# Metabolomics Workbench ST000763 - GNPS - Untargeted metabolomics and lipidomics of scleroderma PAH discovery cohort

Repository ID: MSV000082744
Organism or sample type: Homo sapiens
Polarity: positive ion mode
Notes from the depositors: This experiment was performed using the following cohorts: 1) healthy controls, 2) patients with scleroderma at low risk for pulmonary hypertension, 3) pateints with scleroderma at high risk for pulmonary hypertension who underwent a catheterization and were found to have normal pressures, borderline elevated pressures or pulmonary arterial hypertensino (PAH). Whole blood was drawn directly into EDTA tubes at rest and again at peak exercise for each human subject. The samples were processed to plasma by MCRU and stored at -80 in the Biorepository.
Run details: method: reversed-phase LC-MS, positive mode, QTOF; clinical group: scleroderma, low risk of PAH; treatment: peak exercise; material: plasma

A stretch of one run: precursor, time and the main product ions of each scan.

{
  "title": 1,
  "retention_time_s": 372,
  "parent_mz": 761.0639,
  "ions": [[184.073, 1000], [185.076, 300], [186.078, 121], [124.999, 47], [86.098, 21], [758.146, 19]]
}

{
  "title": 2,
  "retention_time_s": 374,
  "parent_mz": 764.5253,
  "ions": [[623.503, 1000], [764.529, 1000], [579.535, 652]]
}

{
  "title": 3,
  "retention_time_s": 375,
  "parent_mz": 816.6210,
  "ions": [[758.568, 1000], [816.618, 240], [184.073, 134]]
}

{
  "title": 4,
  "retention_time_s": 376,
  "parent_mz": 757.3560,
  "ions": [[184.073, 1000], [185.076, 127], [125.002, 30]]
}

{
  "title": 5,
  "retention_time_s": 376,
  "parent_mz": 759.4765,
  "ions": [[184.072, 1000], [185.075, 342], [757.146, 159], [125.000, 101], [184.961, 55], [86.098, 45], [497.343, 42], [184.856, 33], [496.338, 32], [576.505, 23], [503.328, 19], [166.062, 18]]
}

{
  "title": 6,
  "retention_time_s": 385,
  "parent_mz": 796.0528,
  "ions": [[784.583, 1000], [785.585, 860], [184.073, 486], [747.492, 132], [623.499, 120], [748.494, 112], [624.501, 84], [579.530, 54], [790.566, 46], [786.588, 27], [601.517, 26], [787.590, 23], [502.322, 19], [185.075, 19], [580.532, 18], [146.983, 18], [528.348, 14], [602.524, 13], [125.000, 12], [606.553, 11]]
}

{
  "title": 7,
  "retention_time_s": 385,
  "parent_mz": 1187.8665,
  "ions": [[806.563, 1000], [1187.857, 805], [784.582, 776], [807.569, 537], [785.586, 387], [184.073, 85], [747.493, 76], [808.577, 63], [809.588, 40], [748.490, 35], [623.505, 32], [772.583, 30], [786.589, 24], [782.575, 18], [758.565, 16], [624.503, 12], [1170.875, 12], [783.575, 12], [798.590, 12], [759.565, 11], [805.536, 11]]
}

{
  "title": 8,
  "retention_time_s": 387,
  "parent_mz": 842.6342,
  "ions": [[784.584, 1000], [842.635, 224], [184.073, 113]]
}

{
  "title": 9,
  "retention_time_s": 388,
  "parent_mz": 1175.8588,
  "ions": [[784.582, 1000], [1175.844, 585], [785.593, 390], [758.566, 172], [782.562, 171], [806.567, 159], [808.575, 149], [807.582, 117], [184.074, 116], [786.590, 80], [809.563, 62], [783.570, 60], [759.574, 59], [809.595, 41], [787.584, 34], [781.537, 24], [759.595, 24], [781.577, 21], [761.577, 21], [780.565, 20], [623.502, 19], [787.606, 17], [761.610, 17], [759.532, 17], [746.583, 17], [1064.796, 15], [783.541, 14], [807.537, 13]]
}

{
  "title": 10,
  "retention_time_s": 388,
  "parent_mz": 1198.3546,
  "ions": [[1198.354, 1000], [806.566, 804], [747.503, 73], [785.586, 65], [804.542, 64], [830.565, 64], [623.500, 60], [807.576, 57], [784.591, 56], [808.602, 45], [793.586, 41], [808.569, 38], [805.551, 30], [792.578, 23], [784.555, 22], [794.616, 19], [807.544, 16], [810.570, 15], [623.520, 14], [792.624, 11], [786.582, 11], [780.557, 11], [758.584, 11]]
}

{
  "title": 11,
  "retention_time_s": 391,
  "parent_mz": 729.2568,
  "ions": [[184.072, 1000], [125.004, 64]]
}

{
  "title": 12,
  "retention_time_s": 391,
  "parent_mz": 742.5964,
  "ions": [[601.518, 1000], [184.073, 387], [502.329, 23], [740.196, 15], [480.344, 11], [125.000, 11]]
}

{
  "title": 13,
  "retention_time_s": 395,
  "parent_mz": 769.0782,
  "ions": [[184.073, 1000], [627.527, 53], [185.076, 44], [125.000, 32], [734.565, 25], [735.567, 24], [628.530, 20], [86.098, 16]]
}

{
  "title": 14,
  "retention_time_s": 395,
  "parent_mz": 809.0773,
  "ions": [[184.073, 1000], [809.070, 59], [806.561, 43], [784.580, 41], [807.567, 40], [125.000, 34], [785.584, 26], [86.098, 19], [185.075, 19]]
}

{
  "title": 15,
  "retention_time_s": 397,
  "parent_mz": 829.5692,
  "ions": [[742.570, 1000], [829.579, 805], [184.073, 708], [771.605, 202], [771.580, 86], [770.583, 79], [770.483, 46], [811.699, 45], [818.609, 40], [769.471, 40], [528.353, 38], [185.075, 36], [784.586, 35], [746.579, 27], [784.616, 27], [601.520, 26], [465.348, 19], [646.487, 18], [827.023, 18], [811.670, 18], [646.552, 16]]
}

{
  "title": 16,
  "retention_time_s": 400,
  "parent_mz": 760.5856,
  "ions": [[760.579, 1000], [184.072, 245], [758.155, 63], [124.999, 29], [496.338, 23], [185.064, 21], [184.858, 21], [185.167, 17], [184.965, 14], [86.097, 13], [504.343, 9], [577.517, 8], [478.326, 6], [166.062, 6]]
}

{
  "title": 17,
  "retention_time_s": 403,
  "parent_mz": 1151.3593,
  "ions": [[782.566, 1000], [760.583, 816], [1151.354, 537], [723.498, 74], [184.073, 62], [783.576, 42], [599.500, 38], [761.588, 36], [762.599, 12], [759.560, 11]]
}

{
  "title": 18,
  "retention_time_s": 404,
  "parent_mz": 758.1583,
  "ions": [[184.073, 1000], [756.145, 26]]
}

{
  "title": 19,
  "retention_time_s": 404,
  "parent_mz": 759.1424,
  "ions": [[184.073, 1000], [185.077, 94], [125.001, 27], [757.156, 19], [86.099, 17]]
}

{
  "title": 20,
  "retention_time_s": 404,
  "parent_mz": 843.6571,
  "ions": [[760.583, 1000], [184.073, 126], [834.598, 121], [835.604, 114], [785.585, 88], [784.532, 16], [783.563, 13], [658.576, 11], [836.589, 10]]
}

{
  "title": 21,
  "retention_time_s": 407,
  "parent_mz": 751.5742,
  "ions": [[362.277, 1000], [361.273, 899], [610.526, 774], [390.277, 678], [391.279, 611], [388.293, 103], [485.286, 99], [733.535, 87], [484.281, 72], [387.289, 65], [609.522, 50], [203.180, 49], [293.303, 35], [269.225, 33], [364.260, 33], [270.230, 32], [292.300, 31], [749.143, 29], [184.073, 28]]
}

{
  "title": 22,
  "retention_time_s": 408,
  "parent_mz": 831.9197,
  "ions": [[184.073, 1000], [810.597, 896], [811.599, 765], [812.609, 311], [772.555, 297], [786.604, 261], [744.583, 188], [648.569, 181], [773.519, 114], [185.074, 94], [773.587, 89], [813.674, 62], [748.580, 54], [551.291, 51], [760.581, 47], [732.579, 46], [773.613, 45], [649.498, 45], [186.078, 44], [507.371, 43], [505.340, 43], [504.343, 38], [125.000, 37], [772.633, 34], [649.525, 29], [528.350, 28], [648.527, 28], [804.565, 27]]
}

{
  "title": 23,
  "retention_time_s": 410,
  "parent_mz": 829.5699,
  "ions": [[184.073, 1000], [829.573, 810], [506.360, 118], [526.335, 111], [771.596, 102], [811.662, 87], [687.434, 55], [811.692, 50], [185.073, 47], [687.929, 33], [811.628, 31], [343.187, 29], [573.438, 26], [627.525, 26], [810.616, 25]]
}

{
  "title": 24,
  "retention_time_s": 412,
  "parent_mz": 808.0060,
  "ions": [[787.602, 1000], [786.601, 776], [184.073, 477], [788.605, 455], [749.511, 81], [625.513, 67], [185.077, 62], [125.001, 18], [603.538, 15], [186.079, 12], [603.514, 10]]
}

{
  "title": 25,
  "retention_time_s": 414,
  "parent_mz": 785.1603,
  "ions": [[184.073, 1000], [783.561, 116], [782.573, 82], [761.591, 72], [760.581, 71], [185.076, 65], [125.000, 39], [723.501, 25], [603.536, 21], [86.099, 18]]
}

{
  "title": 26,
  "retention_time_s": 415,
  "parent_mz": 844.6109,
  "ions": [[786.598, 1000], [184.073, 118]]
}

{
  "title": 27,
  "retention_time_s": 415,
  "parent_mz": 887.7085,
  "ions": [[786.598, 1000], [788.605, 729], [787.600, 456], [184.073, 174], [887.705, 140], [185.077, 19], [808.568, 15], [827.562, 10]]
}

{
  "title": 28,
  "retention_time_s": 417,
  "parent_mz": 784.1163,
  "ions": [[184.073, 1000], [185.076, 47], [781.565, 42], [780.564, 26]]
}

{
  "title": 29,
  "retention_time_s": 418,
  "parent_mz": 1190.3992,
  "ions": [[808.582, 1000], [786.600, 797], [787.600, 98], [749.510, 79], [184.073, 60], [809.591, 58], [774.603, 37], [812.613, 36], [782.567, 32], [810.595, 32], [625.519, 31], [834.592, 27], [760.573, 22], [796.578, 18], [836.606, 18], [811.584, 16], [784.581, 15], [603.538, 15], [788.606, 14], [811.620, 13], [1186.550, 13], [800.604, 12]]
}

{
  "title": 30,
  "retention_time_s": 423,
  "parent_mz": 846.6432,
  "ions": [[846.633, 1000], [184.073, 135], [788.603, 115], [787.601, 14]]
}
